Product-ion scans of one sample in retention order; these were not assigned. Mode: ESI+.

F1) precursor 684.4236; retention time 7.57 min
89.0610 1
95.0874 1
117.0932 1
133.0860 2
177.1138 1
216.9250 1
218.9241 1
226.9548 1
255.2342 5
256.2336 1
263.2371 1
307.2647 4
308.2700 1
507.2768 1
618.3879 1
618.8829 1
648.8920 1
681.4127 1
684.4217 100

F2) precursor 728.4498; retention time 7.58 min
87.0452 1
133.0885 2
158.9674 1
177.1143 2
200.9540 2
216.9244 1
227.2047 1
255.2340 43
256.2382 5
257.2417 1
307.2641 4
308.2685 1
507.2733 2
662.4101 7
662.9125 6
663.4164 1
663.4697 1
680.0749 1
709.7486 1
725.4764 1
726.4496 1
728.4495 100

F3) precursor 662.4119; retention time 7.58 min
89.0604 1
133.0877 1
200.9523 1
227.2074 1
264.9281 1
307.2647 4
308.2690 2
437.2348 1
581.3538 1
596.3744 1
597.3791 1
626.3826 1
626.9090 1
659.3959 1
660.0587 1
662.4101 100

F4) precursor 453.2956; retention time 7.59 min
89.0595 1
103.0758 3
289.1642 1
453.2955 100

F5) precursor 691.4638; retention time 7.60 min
216.9238 1
226.9564 1
255.2329 1
305.2492 1
662.4031 1
688.4719 3
689.4667 1
689.9382 1
691.4639 100

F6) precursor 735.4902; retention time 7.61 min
133.0867 5
200.9523 3
218.9218 2
226.9531 3
264.9329 3
305.2516 12
307.2635 2
336.9263 3
732.4941 5
733.4674 4
735.4897 100

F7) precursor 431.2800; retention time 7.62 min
90.9768 10
147.0989 2
158.9626 6
226.9541 4
429.2560 4
429.3174 2
431.2805 100

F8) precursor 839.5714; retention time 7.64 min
158.9634 2
200.9504 2
226.9498 4
430.9219 2
772.4613 1
773.4703 1
804.9882 1
835.5488 1
836.5229 1
837.0017 1
837.5309 2
839.5700 100

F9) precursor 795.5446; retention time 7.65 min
794.4835 1
794.9818 1
795.5446 100

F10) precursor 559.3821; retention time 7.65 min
158.9660 1
305.2457 1
556.3909 14
557.3931 5
559.3828 100

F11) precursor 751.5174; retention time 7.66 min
750.4501 1
750.9592 1
751.5175 100

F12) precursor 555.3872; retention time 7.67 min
80.9495 2
128.9521 2
158.9620 4
200.9549 2
216.9225 3
255.2288 3
283.2617 3
311.2948 3
552.3340 2
555.3882 100

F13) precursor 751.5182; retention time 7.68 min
750.9575 1
751.5182 100

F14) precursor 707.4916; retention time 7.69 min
707.4916 100

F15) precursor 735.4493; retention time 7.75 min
89.0606 3
128.9562 2
133.0853 2
158.9633 2
200.9510 4
216.9218 4
221.1369 2
226.9514 6
283.2652 9
284.2686 3
305.2478 6
307.2617 5
664.4739 3
665.4679 3
669.4044 3
669.9138 4
670.4137 3
733.4488 3
735.4484 100

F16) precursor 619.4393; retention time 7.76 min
393.9720 1
415.9708 1
455.9873 1
475.9954 1
477.9914 1
540.0056 4
558.0149 1
619.4390 100

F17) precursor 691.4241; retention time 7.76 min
128.9534 1
133.0867 1
177.1107 1
216.9225 2
226.9507 2
281.2480 1
283.2648 1
307.2664 2
308.2667 1
551.2993 1
620.4468 1
626.0527 1
691.4236 100

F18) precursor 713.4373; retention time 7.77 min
200.9510 4
283.2681 5
519.2614 3
647.3987 22
647.8979 12
711.4086 4
711.4565 6
713.4365 100

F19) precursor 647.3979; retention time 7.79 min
89.0606 1
133.0879 1
307.2630 3
308.2670 1
647.3974 100

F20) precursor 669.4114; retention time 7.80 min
90.9766 2
121.0984 1
200.9523 4
216.9172 2
264.9270 2
307.2602 3
603.3721 10
603.8723 9
604.3769 2
604.8699 2
626.0378 1
669.4083 100

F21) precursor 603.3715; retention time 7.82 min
307.2640 2
603.3717 100

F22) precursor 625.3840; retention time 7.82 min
331.9542 2
393.9705 3
413.9742 2
455.9861 3
475.9968 3
477.9896 6
540.0052 12
541.0095 3
558.0175 4
622.0289 100
623.0322 26
625.3845 50

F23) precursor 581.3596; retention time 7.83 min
307.2639 2
581.3580 100

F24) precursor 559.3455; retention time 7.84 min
109.1008 1
307.2630 3
308.2657 1
559.3447 100

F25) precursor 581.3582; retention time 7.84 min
307.2632 2
581.3580 100

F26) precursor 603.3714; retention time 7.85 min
200.9515 4
216.9199 2
305.2505 2
307.2664 4
537.3338 50
537.8341 24
538.3358 4
603.3729 100

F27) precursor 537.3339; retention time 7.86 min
307.2634 2
537.3322 100

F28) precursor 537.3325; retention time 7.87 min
95.0863 1
307.2614 2
308.2670 1
537.3318 100

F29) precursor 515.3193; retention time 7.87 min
95.0861 1
133.0870 1
307.2641 3
308.2645 1
515.3187 100

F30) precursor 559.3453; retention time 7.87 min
89.0607 1
90.9763 1
95.0843 1
128.9546 1
133.0867 1
158.9650 1
216.9228 2
226.9527 2
232.9168 1
307.2656 2
349.1846 1
419.2286 1
437.2286 1
493.3052 4
493.8082 1
494.3121 1
557.3663 1
559.3452 100

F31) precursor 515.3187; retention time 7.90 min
81.0726 1
95.0877 1
307.2584 1
308.2648 1
515.3183 100

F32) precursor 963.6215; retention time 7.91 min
307.2620 1
963.6210 100

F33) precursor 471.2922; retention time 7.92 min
95.0850 4
109.1024 2
132.9878 3
200.9525 3
307.2581 2
468.4839 2
471.2922 100

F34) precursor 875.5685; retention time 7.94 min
875.5688 100

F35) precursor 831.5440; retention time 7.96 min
831.5432 100

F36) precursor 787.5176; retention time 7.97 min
787.5174 100

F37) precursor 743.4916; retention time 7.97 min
743.4915 100

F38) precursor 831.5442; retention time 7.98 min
200.9523 1
226.9527 1
307.2631 1
352.9092 1
699.4668 1
829.5390 1
831.5438 100

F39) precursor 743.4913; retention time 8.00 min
743.4913 100

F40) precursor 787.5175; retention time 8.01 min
158.9601 1
174.9515 1
200.9516 1
216.9209 1
226.9544 2
227.1998 1
242.9416 1
310.9302 2
378.9111 1
655.4454 2
785.4993 2
787.5171 100

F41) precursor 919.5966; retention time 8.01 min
226.9546 1
919.5952 100

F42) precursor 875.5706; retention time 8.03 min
875.5702 100

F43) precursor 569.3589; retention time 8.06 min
567.3875 100
569.3588 29

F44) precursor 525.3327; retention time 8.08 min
283.2636 5
523.3609 100
525.3318 83

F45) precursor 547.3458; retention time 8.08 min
89.0604 1
216.9241 1
283.2643 6
284.2663 1
307.2610 2
479.3404 1
545.4053 1
547.3447 100

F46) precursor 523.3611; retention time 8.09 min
133.0837 1
243.1188 1
283.2624 12
284.2653 2
523.3612 100

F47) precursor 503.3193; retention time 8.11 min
283.2635 6
284.2674 2
503.3194 100

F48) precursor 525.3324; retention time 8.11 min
90.9780 2
283.2645 5
522.3510 1
523.3625 34
525.3313 100

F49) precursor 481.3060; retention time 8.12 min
89.0617 1
283.2639 6
284.2633 2
479.3341 7
481.3054 100

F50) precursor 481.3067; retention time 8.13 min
80.9491 2
90.9774 1
216.9194 1
283.2635 6
284.2667 2
479.3348 3
481.3053 100

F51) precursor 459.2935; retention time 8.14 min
89.0562 2
283.2639 18
284.2660 2
459.2930 100

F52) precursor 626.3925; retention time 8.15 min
90.9767 2
158.9636 1
226.9512 2
309.2767 3
393.9641 2
476.9948 1
477.9934 1
478.9910 1
540.0104 1
541.0075 4
559.0195 2
560.3508 2
622.0238 2
623.0320 56
623.4000 1
624.0318 15
626.3932 100

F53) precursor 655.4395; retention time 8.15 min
158.9671 2
190.9216 2
226.9520 3
612.7193 3
626.3938 6
626.8950 3
652.8998 2
655.4394 100

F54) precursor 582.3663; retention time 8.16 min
309.2801 5
310.2828 1
582.3662 100

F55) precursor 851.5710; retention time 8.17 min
283.2639 1
851.5706 100

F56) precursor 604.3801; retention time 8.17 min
64.9790 2
200.9504 9
216.9243 2
218.9189 2
307.2632 5
309.2777 3
311.2975 2
538.3407 2
538.8370 3
539.3427 2
569.3607 2
604.3794 100

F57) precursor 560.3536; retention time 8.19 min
309.2790 4
310.2835 1
560.3528 100

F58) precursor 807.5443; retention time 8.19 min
807.5436 100

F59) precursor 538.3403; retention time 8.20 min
200.9535 1
309.2796 4
310.2804 1
538.3398 100

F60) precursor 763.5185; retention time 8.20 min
763.5181 100

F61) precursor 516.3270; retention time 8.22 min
309.2786 5
310.2817 1
516.3265 100

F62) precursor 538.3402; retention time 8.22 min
200.9524 3
309.2781 4
310.2859 2
311.2928 1
538.3400 100

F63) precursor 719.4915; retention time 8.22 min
719.4913 100

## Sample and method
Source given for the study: Marine Sediment
Instrument: impact
Sample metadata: material: marine reef sediment; method: C18 RP-UHPLC, positive mode, Bruker maXis Impact; extract: 50% methanol
Dataset: SEED Sediment Samples Dec 2018
Tags: Marine Sediment, Reef, Soil
Accession: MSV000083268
